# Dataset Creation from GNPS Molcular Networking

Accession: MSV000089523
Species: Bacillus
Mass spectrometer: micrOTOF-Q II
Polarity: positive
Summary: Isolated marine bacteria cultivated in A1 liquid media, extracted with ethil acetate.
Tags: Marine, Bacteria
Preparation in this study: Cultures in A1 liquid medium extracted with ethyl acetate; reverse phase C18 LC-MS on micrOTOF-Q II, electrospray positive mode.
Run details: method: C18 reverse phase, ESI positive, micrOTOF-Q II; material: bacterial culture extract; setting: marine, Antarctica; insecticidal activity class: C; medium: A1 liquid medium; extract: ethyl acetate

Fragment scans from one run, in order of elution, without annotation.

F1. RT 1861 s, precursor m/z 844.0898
283.2539  85; 284.2769  98; 311.2703  100; 318.1916  95; 405.3156  95; 425.3044  82; 505.1866  75; 555.3504  80; 591.3403  80; 660.5274  97

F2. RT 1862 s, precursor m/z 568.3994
305.2498  13; 313.3027  16; 357.3254  12; 371.2398  33; 372.2315  12; 551.4575  11; 553.4316  12; 565.5973  11; 566.3822  14; 566.6152  100

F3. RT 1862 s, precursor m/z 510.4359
133.0986  5; 301.2728  43; 302.2768  14; 305.2425  14; 327.2023  6; 359.3150  12; 371.2442  3; 493.4029  8; 507.4682  4; 508.5820  100

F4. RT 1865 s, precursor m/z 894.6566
285.2397  16; 299.2589  84; 300.2675  15; 313.2701  69; 314.2820  19; 327.2832  11; 537.4905  100; 538.4890  48; 555.4897  29; 556.5034  12

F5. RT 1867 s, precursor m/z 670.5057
283.2623  100; 284.2676  18; 459.2652  9; 512.4453  4; 653.4789  33; 654.4833  14; 655.4703  5; 668.4833  4; 668.6387  4; 670.5090  47

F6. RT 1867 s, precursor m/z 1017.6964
328.1879  55; 337.2480  100; 342.2033  41; 355.2598  80; 357.3112  29; 441.2712  79; 450.3333  36; 468.3416  85; 581.4265  30; 685.4505  72

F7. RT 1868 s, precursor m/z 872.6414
117.0908  67; 309.3236  81; 310.2887  67; 315.1755  100; 349.2496  81; 413.2926  100; 538.4291  70; 618.4124  84; 830.5963  77; 855.4521  79

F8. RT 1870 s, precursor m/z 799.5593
295.6904  75; 313.3142  99; 314.3069  100; 341.7805  85; 342.2798  56; 353.2234  55; 393.1974  56; 416.2615  66; 792.0300  77; 792.5347  96

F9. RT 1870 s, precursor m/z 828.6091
124.1151  6; 277.7176  7; 309.2780  100; 310.2816  64; 348.2335  7; 811.5944  10; 812.5642  16; 813.5589  8; 814.5954  7; 828.6070  59

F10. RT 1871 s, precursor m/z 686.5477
109.1055  26; 117.0909  24; 265.1660  25; 273.1700  26; 301.2688  55; 371.2218  19; 503.3099  21; 666.5309  42; 667.5191  49; 684.5562  100

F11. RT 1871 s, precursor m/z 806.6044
107.0479  14; 111.0800  24; 115.0705  15; 262.2304  27; 305.2279  15; 481.3672  13; 482.3413  19; 539.3768  36; 791.5652  18; 806.6012  100

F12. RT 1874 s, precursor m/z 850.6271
97.0847  40; 113.0561  47; 292.2330  68; 416.1939  41; 525.3818  69; 526.4052  62; 584.4226  94; 833.5936  40; 834.5884  88; 850.6199  100
